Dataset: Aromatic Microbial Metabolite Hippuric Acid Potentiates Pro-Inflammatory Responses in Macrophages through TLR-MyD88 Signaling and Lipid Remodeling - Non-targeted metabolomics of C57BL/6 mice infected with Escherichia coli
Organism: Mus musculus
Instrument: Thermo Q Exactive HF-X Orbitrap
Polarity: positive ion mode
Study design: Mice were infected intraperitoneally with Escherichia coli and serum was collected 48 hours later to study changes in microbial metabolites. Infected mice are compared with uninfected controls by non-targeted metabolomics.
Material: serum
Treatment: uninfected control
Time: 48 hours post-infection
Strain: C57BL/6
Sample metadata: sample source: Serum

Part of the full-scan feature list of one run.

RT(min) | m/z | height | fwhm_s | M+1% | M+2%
2.79 | 93.0701 | 3.9e5 | 66 | - | -
2.79 | 219.1383 | 3.3e5 | 11 | - | -
2.81 | 55.1484 | 5.3e6 | 6 | - | -
2.81 | 231.0439 | 2.9e6 | 9 | 13 | -
2.81 | 154.0978 | 2.9e6 | 6 | - | -
2.81 | 151.0869 | 2.5e6 | 10 | - | -
2.81 | 106.0654 | 1.3e6 | 9 | - | -
2.81 | 99.0443 | 1.1e6 | 9 | - | -
2.81 | 177.0873 | 1.0e6 | 4 | - | -
2.81 | 207.1747 | 6.7e5 | 8 | - | -
2.81 | 135.0573 | 6.3e5 | 8 | - | -
2.81 | 95.0606 | 4.8e5 | 16 | - | -
2.81 | 478.1071 | 4.4e5 | 4 | - | -
2.82 | 104.0708 | 6.4e6 | 4 | - | -
2.82 | 192.1599 | 5.4e6 | 13 | - | -
2.82 | 248.0704 | 4.2e6 | 8 | 9 | -
2.82 | 116.0709 | 2.9e6 | 7 | - | -
2.82 | 271.0751 | 6.0e5 | 9 | - | -
2.82 | 214.0172 | 5.7e5 | 9 | - | -
2.82 | 85.0650 | 4.3e5 | 13 | - | -
2.82 | 122.0603 | 3.9e5 | 20 | - | -
2.82 | 167.0740 | 3.6e5 | 8 | - | -
2.82 | 400.2447 | 3.4e5 | 86 | - | -
2.82 | 195.1020 | 3.4e5 | 17 | - | -
2.84 | 149.0237 | 7.3e6 | 4 | - | -
2.84 | 248.1683 | 1.3e6 | 10 | - | -
2.84 | 530.2939 | 1.0e6 | 9 | 29 | -
2.84 | 263.1031 | 5.4e5 | 7 | - | -
2.84 | 497.3223 | 5.2e5 | 24 | - | -
2.84 | 174.0765 | 3.1e5 | 4 | - | -
2.86 | 195.0768 | 5.9e5 | 7 | - | -
2.86 | 120.0447 | 5.9e5 | 6 | - | -
2.86 | 231.1417 | 3.2e5 | 10 | - | -
2.88 | 118.0865 | 6.0e6 | 7 | - | -
2.88 | 169.0611 | 3.6e6 | 10 | 8 | -
2.88 | 109.0321 | 1.9e6 | 9 | - | -
2.88 | 226.1441 | 5.1e5 | 8 | - | -
2.88 | 269.1387 | 4.0e5 | 10 | - | -
2.90 | 158.0815 | 1.1e6 | 11 | - | -
2.90 | 170.0604 | 3.8e5 | 10 | - | -
2.90 | 140.0822 | 3.6e5 | 9 | - | -
2.90 | 228.1235 | 3.3e5 | 29 | - | -
2.92 | 114.0916 | 6.9e6 | 17 | - | -
2.92 | 104.1072 | 3.9e6 | 10 | - | -
2.92 | 88.0759 | 3.5e6 | 19 | - | -
2.92 | 245.0925 | 4.4e5 | 6 | - | -
2.94 | 195.1231 | 7.0e6 | 6 | - | -
2.94 | 520.3097 | 4.4e5 | 13 | - | -
2.94 | 496.2557 | 3.9e5 | 7 | - | -
2.95 | 233.0925 | 3.1e6 | 8 | 15 | -
2.95 | 380.2565 | 2.9e6 | 21 | 27 | -
2.95 | 520.3638 | 1.2e6 | 16 | - | -
2.95 | 264.2690 | 9.2e5 | 17 | - | -
2.95 | 279.1343 | 7.9e5 | 25 | - | -
2.95 | 149.0601 | 5.9e5 | 168 | - | -
2.95 | 88.0395 | 5.4e5 | 16 | - | -
2.95 | 250.0939 | 3.1e5 | 10 | - | -
2.97 | 128.1072 | 3.1e5 | 31 | - | -
2.99 | 206.0816 | 2.8e6 | 9 | 14 | -
2.99 | 304.2486 | 8.4e5 | 175 | - | -
2.99 | 297.1449 | 7.5e5 | 10 | - | -
2.99 | 258.1704 | 5.1e5 | 13 | - | -
2.99 | 223.1081 | 3.8e5 | 8 | - | -
2.99 | 245.1137 | 3.6e5 | 9 | - | -
3.01 | 100.0759 | 1.7e6 | 31 | - | -
3.01 | 378.2408 | 6.2e5 | 19 | - | -
3.01 | 218.1108 | 3.8e5 | 96 | - | -
3.03 | 142.0866 | 3.7e6 | 12 | - | -
3.03 | 151.0618 | 5.4e5 | 8 | - | -
3.03 | 496.3051 | 4.2e5 | 16 | - | -
3.03 | 382.1502 | 3.6e5 | 15 | - | -
3.05 | 104.1072 | 3.5e6 | 17 | - | -
3.05 | 212.1030 | 1.8e6 | 13 | - | -
3.05 | 102.0552 | 6.5e5 | 13 | - | -
3.05 | 86.0966 | 3.9e5 | 13 | - | -
3.05 | 213.0946 | 3.1e5 | 15 | - | -
3.09 | 302.1238 | 2.8e6 | 10 | 17 | -
3.09 | 217.1187 | 2.0e6 | 11 | - | -
3.09 | 146.0603 | 2.0e6 | 13 | 11 | -
3.09 | 169.1267 | 5.1e5 | 115 | - | -
3.09 | 155.0818 | 4.5e5 | 13 | - | -
3.09 | 171.1383 | 3.1e5 | 66 | - | -
3.10 | 192.0659 | 3.7e6 | 12 | 11 | -
3.10 | 496.3617 | 1.8e6 | 12 | - | -
3.10 | 436.1608 | 7.6e5 | 15 | 30 | -
3.10 | 325.3580 | 3.9e5 | 15 | - | -
3.10 | 566.3235 | 3.1e5 | 34 | - | -
3.12 | 194.0817 | 7.3e6 | 6 | - | -
3.12 | 574.3176 | 4.6e5 | 24 | - | -
3.12 | 174.0553 | 3.8e5 | 11 | - | -
3.16 | 382.2720 | 6.6e5 | 39 | - | -
3.18 | 88.0759 | 3.7e6 | 22 | - | -
3.18 | 75.0555 | 3.8e5 | 37 | - | -
3.20 | 90.0552 | 8.9e5 | 26 | - | -
3.20 | 304.2121 | 4.6e5 | 16 | - | -
3.22 | 195.1231 | 6.8e6 | 15 | - | -
3.22 | 520.3623 | 5.7e5 | 9 | - | -
3.22 | 164.0921 | 4.2e5 | 11 | - | -
3.22 | 136.0429 | 3.1e5 | 10 | - | -
3.23 | 168.0692 | 4.8e5 | 15 | - | -
3.25 | 136.0760 | 4.9e5 | 19 | - | -
3.25 | 300.2023 | 4.2e5 | 44 | - | -
3.27 | 246.1703 | 6.0e6 | 18 | 13 | -
3.27 | 55.1484 | 1.8e6 | 8 | - | -
3.27 | 81.0337 | 9.2e5 | 12 | - | -
3.27 | 176.0380 | 3.9e5 | 17 | - | -
3.29 | 113.0348 | 5.2e6 | 13 | - | -
3.29 | 224.0920 | 1.4e6 | 18 | 17 | -
3.29 | 117.0548 | 1.1e6 | 13 | - | -
3.29 | 99.0443 | 1.0e6 | 15 | - | -
3.29 | 229.0822 | 6.9e5 | 12 | - | -
3.29 | 496.3230 | 5.4e5 | 7 | - | -
3.29 | 74.0602 | 4.9e5 | 105 | - | -
3.29 | 212.0894 | 4.2e5 | 29 | - | -
3.31 | 184.0972 | 1.0e6 | 26 | - | -
3.31 | 55.0287 | 5.4e5 | 25 | - | -
3.31 | 332.1514 | 4.8e5 | 11 | - | -
3.31 | 55.0292 | 4.7e5 | 24 | - | -
3.31 | 324.0920 | 3.2e5 | 22 | - | -
3.31 | 213.0947 | 3.1e5 | 10 | - | -
3.31 | 240.0717 | 3.1e5 | 17 | - | -
3.33 | 137.0461 | 6.5e5 | 13 | - | -
3.33 | 323.1816 | 4.3e5 | 16 | - | -
3.35 | 220.1120 | 5.1e5 | 18 | - | -
3.35 | 219.1747 | 3.1e5 | 43 | - | -
3.37 | 168.1234 | 5.8e6 | 38 | - | -
3.37 | 126.0222 | 3.2e5 | 18 | - | -
3.38 | 202.1078 | 2.3e6 | 24 | 13 | -
3.38 | 280.1547 | 1.9e6 | 19 | - | -
3.38 | 246.1148 | 5.8e5 | 24 | - | -
3.38 | 53.0231 | 5.7e5 | 105 | - | -
3.38 | 53.0235 | 4.6e5 | 105 | - | -
3.40 | 190.1078 | 2.9e6 | 63 | 9 | -
3.40 | 173.0673 | 1.7e6 | 13 | - | -
3.40 | 168.0328 | 4.4e5 | 16 | - | -
3.40 | 220.1234 | 3.5e5 | 13 | - | -
3.42 | 171.1131 | 5.8e6 | 47 | - | -
3.42 | 104.1072 | 4.2e6 | 25 | 3 | -
3.42 | 419.3160 | 1.3e6 | 117 | 30 | -
3.42 | 242.1002 | 8.5e5 | 21 | - | -
3.42 | 130.0614 | 3.2e5 | 21 | - | -
3.44 | 239.1394 | 6.4e6 | 57 | - | -
3.44 | 281.1580 | 3.5e5 | 17 | - | -
3.48 | 220.1368 | 6.9e5 | 21 | - | -
3.48 | 154.0614 | 5.6e5 | 18 | - | -
3.48 | 318.1359 | 5.5e5 | 20 | - | -
3.48 | 212.0902 | 4.5e5 | 31 | - | -
3.50 | 286.1037 | 5.9e5 | 16 | - | -
3.51 | 267.1723 | 3.8e5 | 110 | - | -
3.53 | 239.1395 | 6.8e6 | 6 | - | -
3.53 | 195.1231 | 6.7e6 | 15 | - | -
3.53 | 61.0399 | 1.6e6 | 35 | - | -
3.53 | 240.1023 | 1.5e6 | 19 | 19 | -
3.53 | 151.0618 | 8.6e5 | 16 | - | -
3.55 | 313.1761 | 5.4e5 | 121 | - | -
3.55 | 283.1040 | 4.1e5 | 20 | - | -
3.61 | 61.0400 | 1.8e6 | 4 | - | -
3.61 | 140.0345 | 3.4e5 | 17 | - | -
3.65 | 232.1612 | 3.6e5 | 17 | - | -
3.66 | 239.1394 | 7.2e6 | 65 | - | -
3.66 | 176.0710 | 1.1e6 | 15 | 13 | -
3.70 | 172.1335 | 1.8e6 | 156 | - | -
3.70 | 212.0898 | 4.2e5 | 24 | - | -
3.72 | 171.0768 | 1.1e6 | 30 | - | -
3.72 | 327.0085 | 4.5e5 | 133 | - | -
3.74 | 195.1232 | 6.6e6 | 35 | - | -
3.74 | 134.0603 | 6.3e6 | 16 | - | -
3.74 | 144.0658 | 1.8e6 | 27 | - | -
3.74 | 193.1340 | 6.2e5 | 94 | - | -
3.76 | 377.1459 | 7.5e5 | 21 | 22 | -
3.78 | 162.0764 | 1.9e6 | 20 | 8 | -
3.78 | 212.0902 | 7.1e5 | 36 | - | -
3.79 | 118.0865 | 5.7e6 | 19 | - | -
3.79 | 114.0552 | 2.9e6 | 7 | - | -
3.79 | 120.0658 | 5.0e5 | 26 | - | -
3.79 | 58.0378 | 4.9e5 | 22 | - | -
3.79 | 232.1479 | 4.1e5 | 19 | - | -
3.81 | 139.0427 | 4.8e6 | 19 | 4 | -
3.81 | 240.1427 | 9.5e5 | 98 | - | -
3.81 | 85.0286 | 6.7e5 | 25 | - | -
3.81 | 174.0765 | 4.6e5 | 20 | - | -
3.81 | 156.0658 | 3.3e5 | 20 | - | -
3.83 | 168.1234 | 5.9e6 | 34 | - | -
3.83 | 245.1500 | 2.1e6 | 57 | - | -
3.83 | 251.0779 | 6.1e5 | 13 | - | -
3.83 | 276.1961 | 5.2e5 | 102 | - | -
3.83 | 256.1659 | 4.7e5 | 92 | - | -
3.83 | 152.0380 | 4.4e5 | 15 | - | -
3.83 | 176.0921 | 3.1e5 | 36 | - | -
3.85 | 132.0658 | 6.6e6 | 17 | 5 | -
3.85 | 245.0959 | 4.5e5 | 13 | - | -
3.87 | 137.0461 | 6.5e5 | 18 | - | -
3.89 | 173.0812 | 1.3e6 | 95 | - | -
3.89 | 302.1714 | 5.0e5 | 19 | - | -
3.89 | 232.1617 | 3.2e5 | 18 | - | -
3.91 | 144.9825 | 1.1e6 | 120 | - | -
3.91 | 257.1136 | 1.0e6 | 20 | 14 | -
3.93 | 166.1078 | 1.4e6 | 11 | - | -
3.94 | 113.0600 | 1.1e6 | 21 | - | -
3.96 | 88.0759 | 3.6e6 | 28 | - | -
